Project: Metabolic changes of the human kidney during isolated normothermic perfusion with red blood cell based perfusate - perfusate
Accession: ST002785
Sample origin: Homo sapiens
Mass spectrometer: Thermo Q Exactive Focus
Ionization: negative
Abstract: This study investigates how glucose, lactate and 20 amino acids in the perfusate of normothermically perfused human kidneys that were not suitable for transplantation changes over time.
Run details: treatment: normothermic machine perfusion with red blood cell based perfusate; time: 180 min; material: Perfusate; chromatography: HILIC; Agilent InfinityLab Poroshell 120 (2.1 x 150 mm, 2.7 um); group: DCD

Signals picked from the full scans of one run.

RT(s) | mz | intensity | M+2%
1065 | 387.997 | 3.8e4 | -
1065 | 119.069 | 5.1e4 | -
1065 | 130.060 | 2.7e4 | -
1066 | 175.018 | 1.3e5 | -
1067 | 175.006 | 2.8e4 | -
1067 | 125.900 | 3.2e4 | -
1067 | 276.887 | 5.5e4 | -
1068 | 175.019 | 1.3e5 | -
1068 | 119.070 | 5.4e4 | -
1068 | 78.958 | 1.3e5 | -
1069 | 174.893 | 1.2e5 | -
1069 | 118.999 | 4.9e4 | -
1069 | 125.900 | 3.8e4 | -
1070 | 76.970 | 6.9e4 | -
1070 | 175.018 | 1.3e5 | -
1071 | 119.069 | 5.5e4 | -
1072 | 452.843 | 2.7e4 | -
1072 | 116.035 | 2.8e4 | -
1072 | 229.001 | 8.3e4 | -
1072 | 76.970 | 6.6e4 | -
1072 | 191.055 | 3.0e4 | -
1073 | 105.019 | 1.3e5 | -
1073 | 228.009 | 4.3e4 | -
1074 | 174.895 | 1.4e5 | -
1074 | 119.000 | 5.2e4 | -
1075 | 76.970 | 6.7e4 | -
1075 | 131.071 | 5.8e4 | -
1075 | 92.034 | 2.4e5 | -
1076 | 125.900 | 3.4e4 | -
1076 | 174.892 | 9.7e4 | -
1076 | 140.986 | 9.3e4 | -
1077 | 119.070 | 4.8e4 | -
1077 | 78.959 | 1.2e5 | -
1077 | 175.020 | 1.1e5 | -
1077 | 119.001 | 5.0e4 | -
1079 | 76.970 | 6.8e4 | -
1079 | 217.853 | 3.9e4 | -
1079 | 78.958 | 1.4e5 | -
1079 | 140.986 | 8.4e4 | -
1079 | 119.069 | 5.4e4 | -
1079 | 168.988 | 2.9e4 | -
1080 | 125.900 | 3.3e4 | -
1082 | 119.070 | 4.9e4 | -
1083 | 78.958 | 1.4e5 | -
1083 | 174.894 | 1.2e5 | -
1083 | 119.000 | 5.0e4 | -
1083 | 130.060 | 3.1e4 | -
1085 | 150.002 | 2.8e4 | -
1086 | 159.077 | 2.8e4 | -
1087 | 122.025 | 3.5e4 | -
1087 | 305.875 | 3.1e4 | -
1088 | 434.833 | 3.6e4 | -
1089 | 175.020 | 1.0e5 | -
1091 | 175.006 | 2.7e4 | -
1093 | 174.895 | 1.2e5 | -
1093 | 119.000 | 5.3e4 | -
1094 | 384.903 | 3.3e4 | -
1095 | 78.958 | 1.3e5 | -
1095 | 174.893 | 1.1e5 | -
1095 | 101.024 | 1.3e5 | -
1095 | 76.970 | 6.7e4 | -
1096 | 135.045 | 4.5e4 | -
1097 | 168.988 | 2.8e4 | -
1097 | 162.982 | 7.7e4 | -
1097 | 156.895 | 2.6e4 | -
1098 | 250.145 | 5.3e4 | -
1098 | 294.831 | 5.9e4 | -
1098 | 217.854 | 5.4e4 | -
1100 | 174.899 | 3.9e4 | -
1100 | 145.050 | 3.1e4 | -
1101 | 119.070 | 4.9e4 | -
1101 | 202.035 | 3.9e4 | -
1101 | 125.900 | 3.4e4 | -
1102 | 130.060 | 2.6e4 | -
1102 | 342.947 | 4.1e4 | -
1102 | 159.077 | 2.8e4 | -
1105 | 175.020 | 9.9e4 | -
1105 | 136.991 | 6.9e4 | -
1105 | 105.019 | 1.3e5 | -
1106 | 125.900 | 3.2e4 | -
1109 | 174.893 | 9.0e4 | -
1109 | 412.826 | 4.3e4 | -
1109 | 151.040 | 3.5e4 | -
1109 | 174.899 | 3.9e4 | -
1111 | 332.084 | 1.5e5 | -
1111 | 245.015 | 1.1e5 | -
1112 | 175.020 | 8.2e4 | -
1112 | 349.098 | 9.6e4 | -
1112 | 256.939 | 2.7e4 | -
1113 | 96.977 | 1.1e5 | -
1113 | 76.970 | 7.9e4 | -
1114 | 125.900 | 3.5e4 | -
1115 | 334.848 | 2.3e5 | -
1115 | 140.986 | 1.0e5 | -
1115 | 372.970 | 3.2e4 | -
1115 | 228.009 | 3.3e4 | -
1116 | 196.895 | 1.0e5 | -
1116 | 125.900 | 3.1e4 | -
1117 | 156.005 | 1.9e5 | -
1117 | 114.936 | 3.5e4 | -
1118 | 95.980 | 1.8e5 | -
1118 | 335.848 | 4.2e4 | -
1118 | 390.878 | 6.9e4 | -
1119 | 298.895 | 4.3e4 | -
1119 | 174.899 | 3.4e4 | -
1119 | 467.047 | 2.7e4 | -
1119 | 157.005 | 1.1e5 | -
1119 | 76.970 | 8.6e4 | -
1119 | 430.836 | 6.9e4 | -
1120 | 749.125 | 2.7e4 | -
1120 | 348.921 | 2.9e4 | -
1121 | 125.900 | 3.0e4 | -
1123 | 294.993 | 1.1e5 | -
1123 | 236.920 | 8.3e4 | -
1124 | 324.937 | 6.6e4 | -
1125 | 111.000 | 6.0e4 | -
1125 | 76.970 | 7.8e4 | -
1126 | 331.910 | 8.0e4 | -
1126 | 368.944 | 6.9e4 | -
1126 | 266.908 | 3.5e4 | -
1126 | 125.900 | 3.2e4 | -
1126 | 420.925 | 3.1e4 | -
1126 | 235.922 | 1.1e5 | -
1126 | 408.888 | 1.0e5 | -
1126 | 158.952 | 4.5e4 | -
1126 | 372.867 | 4.4e4 | -
1127 | 167.983 | 2.3e5 | -
1127 | 79.956 | 2.9e4 | -
1127 | 314.897 | 3.7e4 | -
1127 | 306.926 | 3.4e4 | -
1127 | 168.980 | 1.5e5 | -
1128 | 76.970 | 8.1e4 | -
1128 | 313.900 | 4.9e4 | -
1128 | 125.900 | 3.6e4 | -
1128 | 288.949 | 3.4e4 | -
1129 | 294.890 | 1.5e5 | -
1129 | 254.931 | 7.2e4 | -
1129 | 169.087 | 3.2e4 | -
1129 | 216.912 | 3.0e4 | -
1129 | 173.072 | 6.0e4 | -
1129 | 309.174 | 3.0e4 | -
1130 | 119.070 | 5.3e4 | -
1132 | 293.997 | 2.8e4 | -
1132 | 125.900 | 4.2e4 | -
1132 | 356.907 | 4.8e4 | -
1133 | 76.970 | 9.4e4 | -
1133 | 288.082 | 6.2e4 | -
1133 | 297.153 | 3.2e4 | -
1133 | 258.877 | 2.8e4 | -
1134 | 254.938 | 4.6e4 | -
1135 | 119.000 | 5.5e4 | -
1135 | 118.999 | 4.6e4 | -
1136 | 138.019 | 7.5e4 | -
1136 | 344.998 | 4.1e4 | -
1136 | 79.956 | 3.0e4 | -
1136 | 270.925 | 2.7e4 | -
1137 | 288.082 | 7.8e4 | -
1137 | 428.911 | 4.2e4 | -
1137 | 139.007 | 3.9e4 | -
1137 | 125.900 | 3.5e4 | -
1138 | 96.960 | 8.5e4 | -
1138 | 285.919 | 8.4e4 | -
1138 | 253.933 | 1.0e5 | -
1138 | 79.956 | 3.0e4 | -
1139 | 125.900 | 3.8e4 | -
1140 | 119.069 | 4.9e4 | -
1140 | 348.103 | 1.2e5 | -
1140 | 119.070 | 4.7e4 | -
1140 | 78.959 | 4.3e4 | -
1141 | 350.860 | 4.9e4 | -
1141 | 125.900 | 3.9e4 | -
1141 | 140.986 | 1.0e5 | -
1141 | 136.991 | 6.8e4 | -
1141 | 217.854 | 5.9e4 | -
1141 | 76.970 | 8.7e4 | -
1142 | 174.895 | 4.4e4 | -
1142 | 78.958 | 5.9e4 | -
1143 | 188.059 | 3.2e4 | -
1143 | 196.910 | 1.1e5 | -
1143 | 79.956 | 3.0e4 | -
1144 | 175.020 | 3.2e4 | -
1145 | 270.889 | 5.1e4 | -
1145 | 197.903 | 5.0e4 | -
1146 | 388.893 | 5.2e4 | -
1146 | 316.044 | 8.1e4 | -
1146 | 119.001 | 4.1e4 | -
1146 | 168.988 | 2.9e4 | -
1146 | 76.970 | 1.0e5 | -
1146 | 214.859 | 2.9e4 | -
1146 | 616.176 | 2.7e4 | -
1148 | 174.899 | 5.3e4 | -
1149 | 76.970 | 9.1e4 | -
1149 | 110.976 | 3.3e4 | -
1150 | 96.977 | 1.3e5 | -
1150 | 125.900 | 4.0e4 | -
1151 | 112.955 | 4.0e4 | -
1151 | 236.929 | 8.6e4 | -
1151 | 265.148 | 7.5e4 | -
1151 | 213.963 | 5.2e4 | -
1151 | 190.035 | 3.5e4 | -
